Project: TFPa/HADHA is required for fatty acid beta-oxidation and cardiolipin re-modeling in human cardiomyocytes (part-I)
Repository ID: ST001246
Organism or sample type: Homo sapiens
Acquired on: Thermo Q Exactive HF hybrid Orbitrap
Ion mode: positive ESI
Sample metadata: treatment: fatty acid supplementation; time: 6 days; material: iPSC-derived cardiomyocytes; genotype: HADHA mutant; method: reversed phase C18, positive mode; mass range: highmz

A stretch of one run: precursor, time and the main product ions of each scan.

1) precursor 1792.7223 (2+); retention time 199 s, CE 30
Mz: [100.812,100.821,100.923,226.824,515.195,907.349,908.352,909.355]
i: [4,1,2,1,1,100,57,8]

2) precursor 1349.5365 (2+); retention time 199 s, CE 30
Mz: [100.812,100.821,100.924,226.824,515.195,907.349,908.352,909.354]
i: [4,1,2,1,1,100,45,6]

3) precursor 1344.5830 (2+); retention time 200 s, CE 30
Mz: [91.054,119.085,377.055,571.164,649.211,689.242,690.245,729.273,767.289,768.291,807.320,808.323,885.367,886.370]
i: [25,76,8,10,18,23,6,6,26,9,19,7,100,42]

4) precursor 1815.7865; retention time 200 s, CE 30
Mz: [91.054,119.086,120.089,377.056,571.166,649.214,689.243,690.247,767.289,768.291,807.318,808.326,885.368,886.371]
i: [31,88,7,8,10,14,19,10,26,15,18,13,100,77]

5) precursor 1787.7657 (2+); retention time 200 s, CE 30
Mz: [91.054,119.085,377.054,571.164,649.211,689.242,690.245,767.288,768.292,807.320,808.323,885.367,886.370,887.372]
i: [20,54,6,8,13,17,6,20,9,15,7,100,58,6]

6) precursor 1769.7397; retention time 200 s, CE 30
Mz: [91.054,119.086,120.089,377.055,571.165,649.211,689.243,690.246,767.290,768.293,807.321,808.324,885.368,886.371]
i: [45,100,9,11,10,13,17,10,18,13,13,10,61,59]

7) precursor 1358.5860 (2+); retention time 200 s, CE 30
Mz: [91.054,119.086,377.055,571.165,649.211,689.243,690.245,767.290,768.292,807.320,808.326,885.367,886.370,930.422]
i: [16,52,6,8,14,17,5,25,7,20,6,100,42,5]

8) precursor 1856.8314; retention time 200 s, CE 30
Mz: [88.112,89.115,907.346]
i: [100,5,1]

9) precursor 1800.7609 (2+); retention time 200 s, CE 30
Mz: [91.054,119.086,571.164,649.212,689.243,690.247,767.289,768.291,807.320,808.323,885.367,886.371,887.374,930.426]
i: [18,53,9,17,20,7,28,11,21,9,100,53,8,9]

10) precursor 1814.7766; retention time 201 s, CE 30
Mz: [91.054,98.370,119.086,304.210,377.057,571.165,611.196,649.212,689.244,729.276,767.290,807.321,885.368,930.423]
i: [10,4,31,2,3,5,2,10,14,4,19,13,100,6]

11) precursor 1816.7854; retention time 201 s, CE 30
Mz: [91.054,119.086,120.089,649.211,650.213,689.243,690.244,767.292,768.292,807.323,808.323,885.367,886.371,887.373]
i: [31,85,13,13,11,13,13,14,18,11,13,66,100,50]

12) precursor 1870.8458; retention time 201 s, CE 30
Mz: [85.101,102.128,103.131,304.192]
i: [4,100,5,3]

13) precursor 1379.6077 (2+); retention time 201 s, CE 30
Mz: [88.112,91.054,119.086,304.203,649.210,689.245,767.291,768.291,807.317,885.368,886.373,907.351,908.353,909.349]
i: [81,11,39,12,9,15,17,4,17,100,35,34,32,10]

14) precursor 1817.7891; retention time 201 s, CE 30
Mz: [91.054,119.086,120.089,304.204,649.209,690.244,767.287,768.294,885.369,886.370,887.371,888.371,907.344,959.282]
i: [40,100,21,16,7,13,12,13,38,71,57,20,40,7]

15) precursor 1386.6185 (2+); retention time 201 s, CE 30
Mz: [85.101,91.054,102.128,119.086,304.224,571.166,649.206,689.247,767.292,807.315,885.183,885.367,886.371,986.491]
i: [15,10,95,37,5,8,11,14,18,13,4,100,41,3]

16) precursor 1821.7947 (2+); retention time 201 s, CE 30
Mz: [88.112,119.086,304.198,689.240,767.288,807.324,885.367,886.371,907.350,908.353,909.359,965.304,966.316,967.302]
i: [51,24,9,9,17,9,75,40,100,76,29,12,14,14]

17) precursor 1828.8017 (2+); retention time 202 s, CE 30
Mz: [85.101,91.054,102.128,119.086,304.198,767.283,768.286,807.316,885.369,886.368,887.378,907.348,908.347,986.479]
i: [10,5,85,29,11,15,10,6,100,55,5,42,22,6]

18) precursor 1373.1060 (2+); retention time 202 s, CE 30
Mz: [74.096,91.054,119.085,304.198,571.162,649.208,689.242,710.832,767.293,807.313,885.367,886.368,930.418,2527.322]
i: [17,15,48,16,6,6,19,6,26,20,100,45,15,5]

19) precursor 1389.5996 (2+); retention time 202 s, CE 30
Mz: [85.101,102.128,304.193,304.230,503.454,504.460,710.148,791.964,885.359,886.368,907.349,908.353,916.618,2620.329]
i: [5,71,9,6,7,4,4,4,4,4,100,42,4,4]

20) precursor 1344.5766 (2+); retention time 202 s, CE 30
Mz: [91.054,119.086,304.196,377.055,571.164,649.210,689.241,729.271,767.289,768.287,807.321,808.320,885.367,886.371]
i: [12,44,4,5,5,12,15,4,18,5,15,4,100,40]

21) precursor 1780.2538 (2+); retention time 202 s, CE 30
Mz: [98.579,99.163,132.937,155.186,206.327,304.202,656.182,676.803,907.350,908.358]
i: [12,14,12,14,17,58,16,14,100,45]

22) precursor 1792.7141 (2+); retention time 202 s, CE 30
Mz: [100.812,100.820,100.923,304.215,907.349,908.352,909.355]
i: [3,1,2,2,100,64,5]

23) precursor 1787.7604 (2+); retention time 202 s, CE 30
Mz: [91.054,119.085,304.205,689.241,710.633,767.288,768.289,807.314,885.366,886.373,907.336,908.354,2679.285,3567.351]
i: [7,31,16,10,7,19,10,11,100,80,27,6,6,6]

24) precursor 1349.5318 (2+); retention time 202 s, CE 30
Mz: [100.813,100.925,304.211,713.343,903.524,907.350,907.524,908.353,908.550,909.347,1746.710,2435.178,2597.485]
i: [3,1,6,2,1,100,1,44,2,4,1,1,1]

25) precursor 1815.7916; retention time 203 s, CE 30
Mz: [119.086,194.029,226.944,299.109,304.216,372.226,710.269,711.455,885.359,886.361,1296.811,1564.612]
i: [24,18,19,18,100,17,39,20,76,67,25,20]

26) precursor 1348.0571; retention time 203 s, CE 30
Mz: [210.783,304.194,681.724,731.991,782.532,831.343,885.353,907.345,908.351,1001.259]
i: [25,91,30,32,32,25,31,100,48,32]

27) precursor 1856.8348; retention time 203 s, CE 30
Mz: [72.799,88.112,234.292,247.612,304.206,313.269,376.962,710.235,730.837,1014.701,1552.828]
i: [23,31,23,22,100,21,24,30,24,29,23]

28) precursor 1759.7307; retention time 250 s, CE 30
Mz: [99.035,99.043,99.146,99.154,304.218,415.143,416.148,499.204,891.355,892.358]
i: [4,1,4,1,3,6,2,2,95,100]

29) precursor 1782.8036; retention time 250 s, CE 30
Mz: [91.054,119.086,120.089,223.052,226.987,263.083,341.131,395.238,539.170,633.220,673.250,751.296,869.374,870.377]
i: [25,75,7,5,10,8,8,7,6,6,5,8,100,97]

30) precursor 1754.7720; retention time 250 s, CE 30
Mz: [91.054,119.086,120.089,223.052,263.083,341.130,395.237,633.218,634.218,673.248,751.294,752.298,869.373,870.376]
i: [32,100,9,7,12,12,10,11,6,10,10,6,58,60]

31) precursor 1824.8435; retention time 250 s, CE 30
Mz: [88.112,89.115,119.086,304.212,869.373,870.377]
i: [100,5,5,2,7,6]

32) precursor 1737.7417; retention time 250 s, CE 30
Mz: [91.054,119.086,120.089,223.052,226.987,263.083,341.130,395.237,539.175,633.218,751.295,752.297,869.373,870.376]
i: [39,100,9,7,17,11,9,9,9,8,9,7,76,74]

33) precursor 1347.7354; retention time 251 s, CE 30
Mz: [99.035,99.043,222.827,304.210,415.143,499.201,891.355]
i: [4,1,1,3,4,2,100]

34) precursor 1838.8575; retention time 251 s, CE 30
Mz: [85.101,91.054,102.128,103.131,119.086,304.202,869.374,870.378]
i: [4,1,100,7,5,4,10,9]

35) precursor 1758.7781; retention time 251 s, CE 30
Mz: [91.054,92.057,119.086,120.089,223.051,263.084,341.130,342.133,396.239,869.375,870.377,871.379,872.384,873.381]
i: [33,8,100,34,6,10,8,6,7,11,42,58,39,12]

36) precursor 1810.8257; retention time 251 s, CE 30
Mz: [74.096,91.054,119.086,126.278,304.194,341.130,395.241,555.491,710.306,869.373,870.378,1070.689,1481.223,1686.711]
i: [100,8,34,4,7,4,4,4,6,45,40,4,4,6]

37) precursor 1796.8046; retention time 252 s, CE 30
Mz: [87.942,91.054,98.124,119.085,161.000,260.799,295.826,298.392,304.224,329.952,710.262,869.374,1094.504,1641.875]
i: [7,11,9,46,8,9,8,9,32,8,11,100,8,10]

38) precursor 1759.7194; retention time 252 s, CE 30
Mz: [99.035,99.043,99.146,99.155,222.826,304.211,415.143,499.201,891.355,892.358]
i: [3,1,4,1,1,1,4,2,100,98]

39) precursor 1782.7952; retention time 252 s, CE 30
Mz: [91.054,119.086,120.089,226.987,263.084,341.130,395.237,539.174,633.216,673.248,751.296,752.300,869.373,870.376]
i: [29,90,9,11,9,9,9,7,9,8,9,6,100,93]

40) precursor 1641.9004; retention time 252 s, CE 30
Mz: [91.054,119.086,121.621,253.525,301.961,304.224,337.274,339.289,340.293,342.310,869.375,870.365,1203.543,1403.092]
i: [47,100,13,15,14,36,67,84,15,13,21,49,14,14]

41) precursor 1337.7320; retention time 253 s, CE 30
Mz: [83.925,91.038,96.016,99.035,99.042,131.997,304.186,304.225,327.828,415.144,485.566,713.161,891.156,891.356]
i: [1,2,2,3,2,2,3,7,2,2,2,3,3,100]

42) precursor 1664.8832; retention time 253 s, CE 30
Mz: [120.966,304.191,304.228,336.355,337.275,338.277,339.289,340.290,457.233,458.236,459.250,460.252,795.518,796.514]
i: [66,16,16,9,67,13,68,13,85,30,100,27,55,49]

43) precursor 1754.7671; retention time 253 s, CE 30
Mz: [91.054,119.086,120.089,223.052,226.986,263.083,341.130,395.237,633.215,673.248,751.296,752.294,869.372,870.376]
i: [38,100,10,7,6,13,13,8,8,6,8,8,77,73]

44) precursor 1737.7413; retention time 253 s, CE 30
Mz: [83.049,91.054,119.086,120.089,223.052,226.987,263.083,341.129,395.237,539.175,633.217,751.298,869.373,870.376]
i: [5,44,100,9,5,15,9,7,7,6,5,6,54,50]

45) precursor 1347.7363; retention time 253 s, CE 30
Mz: [99.035,99.043,222.827,304.223,415.143,499.203,891.355]
i: [4,1,1,1,3,2,100]

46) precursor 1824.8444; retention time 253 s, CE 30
Mz: [88.112,89.116,119.085,304.194,869.374,870.381]
i: [100,5,4,2,4,3]

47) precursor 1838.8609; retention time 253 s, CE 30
Mz: [85.101,102.128,103.131,119.086,240.823,304.217,410.042,435.860,668.971,704.278,713.442,727.261,869.370,870.369]
i: [2,100,3,4,2,12,2,2,2,2,2,2,10,7]

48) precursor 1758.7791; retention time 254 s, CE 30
Mz: [86.115,91.054,119.086,120.089,129.937,130.542,171.892,304.208,638.804,642.501,712.450,870.368,871.373,872.385]
i: [10,23,100,27,10,12,12,74,13,12,15,44,55,25]

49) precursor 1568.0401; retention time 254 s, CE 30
Mz: [71.906,108.068,120.966,164.671,304.214,337.274,339.289,457.229,459.251,538.150,710.324,795.511,910.070,988.906]
i: [10,10,49,12,58,53,44,86,82,12,18,100,12,13]

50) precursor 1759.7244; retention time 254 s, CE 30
Mz: [84.175,99.147,145.466,166.649,304.199,667.116,713.374,891.354,892.359,902.655]
i: [1,2,2,2,11,2,2,100,89,2]

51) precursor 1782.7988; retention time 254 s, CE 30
Mz: [91.054,107.840,116.845,119.086,131.636,145.749,304.207,305.279,361.861,620.478,668.056,710.244,869.370,870.381]
i: [18,8,8,56,8,8,36,8,8,7,9,10,100,92]

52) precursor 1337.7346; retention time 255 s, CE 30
Mz: [76.962,101.117,102.954,119.123,304.204,405.681,891.354]
i: [3,4,3,4,20,4,100]

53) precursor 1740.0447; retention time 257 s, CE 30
Mz: [95.085,112.631,124.389,203.053,265.009,283.019,286.990,304.210,313.274,599.513,621.483,713.345,881.516,923.929]
i: [4,3,3,3,3,100,6,18,5,8,24,4,68,3]

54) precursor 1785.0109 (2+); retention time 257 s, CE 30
Mz: [106.291,165.729,286.991,287.994,305.000,485.202,493.673,622.042,903.502,904.496]
i: [2,2,100,4,3,3,3,3,27,26]

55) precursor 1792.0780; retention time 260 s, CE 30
Mz: [81.070,203.053,265.010,282.983,283.019,284.022,304.212,339.288,626.526,647.499,648.499,713.326,907.528,908.533]
i: [3,3,3,2,100,8,11,4,4,17,11,2,42,44]

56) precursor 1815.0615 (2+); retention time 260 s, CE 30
Mz: [131.964,268.979,283.019,286.990,287.027,287.993,304.228,305.001,729.143,907.525,929.513,930.517,1189.593,1894.593]
i: [2,2,9,100,3,7,6,4,2,6,58,56,2,2]

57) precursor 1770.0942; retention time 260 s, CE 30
Mz: [79.054,81.070,83.085,91.054,93.070,95.086,105.070,119.086,121.101,304.226,339.289,340.292,625.519,626.521]
i: [13,24,12,18,14,17,13,11,11,12,45,14,100,69]

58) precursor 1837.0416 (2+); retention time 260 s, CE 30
Mz: [91.019,286.990,287.027,287.994,304.189,304.229,305.001,463.224,710.228,929.515,930.519,1194.512,1563.984,1837.047]
i: [2,100,3,7,3,4,4,2,3,31,28,3,2,27]

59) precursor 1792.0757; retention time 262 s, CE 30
Mz: [81.070,119.086,203.053,265.008,282.983,283.019,284.022,304.204,339.288,625.517,647.503,648.503,907.530,908.533]
i: [3,3,4,3,4,100,7,11,4,2,16,11,43,43]

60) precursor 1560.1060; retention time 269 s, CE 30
Mz: [86.096,93.027,104.106,125.000,146.981,174.499,184.073,304.219,414.407,780.554,954.937,1083.423,1334.367,1560.083]
i: [15,2,2,8,3,2,100,10,2,27,2,2,2,3]

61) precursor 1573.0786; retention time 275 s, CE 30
Mz: [98.382,120.966,188.714,221.923,304.223,339.290,340.294,459.248,460.251,633.815,710.236,797.527,798.527,1119.591]
i: [7,43,7,7,22,64,13,100,28,6,8,38,28,9]

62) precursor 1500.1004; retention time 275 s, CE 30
Mz: [74.051,80.614,80.619,86.096,112.548,145.761,146.982,184.073,304.218,502.495,542.490,666.483,725.557,766.632]
i: [2,3,1,16,1,1,15,2,6,2,61,60,100,1]

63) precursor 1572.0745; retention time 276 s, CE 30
Mz: [120.966,149.642,173.552,184.076,304.199,305.395,339.289,380.488,459.249,542.492,666.484,725.561,797.533,1246.944]
i: [24,5,4,5,18,4,66,5,100,7,5,6,55,5]

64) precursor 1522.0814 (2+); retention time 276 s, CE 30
Mz: [86.096,146.982,184.073,304.215,542.491,666.483,667.481,725.557,727.909,819.508,940.473,1522.063,2092.753,2143.787]
i: [20,16,3,13,83,73,3,100,3,12,3,32,3,3]

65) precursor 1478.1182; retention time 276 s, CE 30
Mz: [77.919,86.096,104.107,125.000,184.074,184.101,234.172,244.290,304.205,543.156,703.576,710.288,715.375]
i: [1,10,2,6,100,2,1,1,7,1,6,2,2]

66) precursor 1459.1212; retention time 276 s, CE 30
Mz: [71.073,86.096,104.107,125.000,184.073,304.220,703.573,756.554,939.614,1459.123]
i: [1,11,2,6,100,1,5,6,1,3]

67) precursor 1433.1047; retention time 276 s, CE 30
Mz: [86.096,104.107,125.000,184.073,198.089,703.576,730.538,913.605,1433.105]
i: [9,2,5,100,1,7,9,2,4]

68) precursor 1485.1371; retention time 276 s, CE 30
Mz: [71.073,86.097,104.107,125.000,184.073,198.088,304.209,542.490,703.576,725.553,782.570,965.633,1485.123]
i: [1,9,2,6,100,1,2,1,5,2,9,2,3]

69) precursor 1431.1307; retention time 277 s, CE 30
Mz: [86.097,146.982,184.073,542.493,543.492,544.497,666.485,667.484,668.484,669.482,725.556,726.561,727.564,728.570]
i: [48,37,30,57,68,53,37,61,49,21,51,100,93,38]

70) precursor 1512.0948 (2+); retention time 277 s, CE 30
Mz: [86.096,125.000,184.053,184.073,198.090,304.186,304.226,542.490,666.482,711.683,725.558,756.552,1512.106]
i: [10,3,1,100,1,1,3,2,1,1,1,12,11]

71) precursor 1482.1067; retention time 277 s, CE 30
Mz: [86.097,146.982,184.073,542.491,543.496,595.469,596.470,666.484,667.489,719.459,725.557,726.563,778.537,779.537]
i: [75,73,32,98,65,31,26,75,57,19,100,83,51,53]

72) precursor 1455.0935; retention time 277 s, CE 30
Mz: [86.097,146.982,184.074,198.090,304.198,542.492,543.493,569.456,666.483,667.485,725.557,726.560,752.521,778.535]
i: [47,43,15,6,13,100,15,19,75,11,98,16,32,11]

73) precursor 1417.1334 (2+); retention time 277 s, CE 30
Mz: [86.096,104.107,184.073,185.077,304.188,304.229,542.490,543.493,666.483,667.488,703.576,725.559,726.557,1428.112]
i: [15,6,100,2,2,3,19,5,17,5,8,19,8,5]

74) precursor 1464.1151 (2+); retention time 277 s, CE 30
Mz: [86.096,146.981,184.073,304.210,542.490,543.497,666.478,667.485,703.576,713.388,725.560,726.559,1836.380,2176.706]
i: [18,4,100,19,16,10,19,7,5,4,18,15,4,4]

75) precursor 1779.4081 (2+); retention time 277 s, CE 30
Mz: [71.073,86.096,146.982,198.089,304.211,542.491,543.494,666.484,667.485,725.557,726.560,1428.130,1429.133,1430.125]
i: [3,31,22,10,8,95,34,82,30,100,43,28,25,7]

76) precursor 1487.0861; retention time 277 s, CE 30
Mz: [86.096,104.107,125.000,184.073,185.077,542.489,666.483,725.553,726.560,730.535,731.537,756.549,757.554,1487.082]
i: [11,2,5,100,8,3,3,3,3,3,3,2,3,4]

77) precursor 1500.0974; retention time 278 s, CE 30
Mz: [80.614,86.097,104.108,104.119,146.982,184.074,304.203,542.491,666.484,711.786,725.557,786.978,1072.874]
i: [3,29,2,2,20,36,13,85,60,4,100,2,3]

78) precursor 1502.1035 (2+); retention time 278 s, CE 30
Mz: [86.097,146.982,184.074,304.209,542.489,543.495,544.493,666.486,667.486,668.491,713.378,725.555,726.560,727.561]
i: [25,16,48,52,66,58,12,49,56,14,28,79,100,46]

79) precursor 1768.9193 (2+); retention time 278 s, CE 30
Mz: [86.097,184.073,198.088,304.214,542.491,666.485,703.576,725.557,726.557,1406.142,1407.123,1417.607,1428.125,1429.097]
i: [14,100,3,8,20,22,16,23,7,11,6,2,11,7]

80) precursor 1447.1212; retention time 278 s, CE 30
Mz: [86.097,104.107,125.000,146.982,184.073,185.078,304.218,404.314,542.491,666.480,710.289,725.557,744.549,949.818]
i: [13,2,4,2,100,8,7,2,3,2,3,3,3,2]

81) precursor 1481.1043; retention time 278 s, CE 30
Mz: [86.096,146.982,184.074,198.088,304.206,542.491,543.488,595.470,666.483,719.461,725.414,725.557,778.535,1481.109]
i: [33,38,13,7,10,72,3,26,60,17,4,100,66,13]

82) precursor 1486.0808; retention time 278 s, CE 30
Mz: [86.096,125.000,184.073,185.077,304.211,542.490,666.479,703.573,704.575,725.556,730.536,756.554,782.559,783.573]
i: [10,5,100,4,2,3,3,2,2,5,5,5,3,3]

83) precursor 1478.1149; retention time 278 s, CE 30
Mz: [86.097,155.828,184.074,219.177,224.250,304.201,542.493,605.846,666.483,703.569,710.292,725.555,939.560,1104.858]
i: [7,3,100,3,4,16,4,3,3,4,4,4,3,3]

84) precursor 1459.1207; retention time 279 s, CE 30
Mz: [71.073,86.096,104.107,125.000,184.073,198.089,703.575,756.554,939.619,1459.125]
i: [1,9,2,5,100,1,6,9,1,3]

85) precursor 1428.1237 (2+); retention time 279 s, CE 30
Mz: [71.073,74.050,74.055,80.613,80.619,86.096,146.982,198.089,502.496,542.490,666.483,725.557,726.558,1428.123]
i: [2,2,2,3,2,19,14,3,3,82,80,100,2,23]

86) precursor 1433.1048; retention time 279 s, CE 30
Mz: [86.096,104.107,125.000,184.073,198.090,703.575,730.538,913.600,1433.106]
i: [9,2,5,100,1,5,7,1,3]

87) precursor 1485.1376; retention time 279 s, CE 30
Mz: [86.096,104.107,125.000,146.982,184.073,304.205,542.492,666.486,703.572,725.554,782.568]
i: [11,2,5,2,100,2,3,1,4,2,7]

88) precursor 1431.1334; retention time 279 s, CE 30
Mz: [86.097,146.982,184.074,304.203,542.488,543.494,544.499,666.486,667.484,668.487,725.559,726.563,727.560,728.564]
i: [58,44,27,26,57,83,57,44,66,53,54,96,100,36]

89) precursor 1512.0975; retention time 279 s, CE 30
Mz: [86.096,125.000,184.073,185.078,304.199,542.489,543.496,666.486,711.441,725.552,756.554,770.570,1512.080]
i: [12,5,100,1,3,1,1,3,1,3,15,1,5]

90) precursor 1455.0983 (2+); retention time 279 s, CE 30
Mz: [86.096,146.982,184.073,304.198,542.490,569.451,666.483,667.481,725.557,726.555,752.523,778.529,1428.114,1455.098]
i: [32,26,38,12,73,11,81,6,100,18,23,10,11,26]

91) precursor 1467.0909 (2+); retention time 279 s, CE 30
Mz: [86.096,103.229,125.000,151.178,184.074,213.291,304.203,542.488,703.574,968.223,1203.708,1467.079,1564.747,2096.091]
i: [7,2,2,2,100,2,7,3,12,2,2,2,2,2]
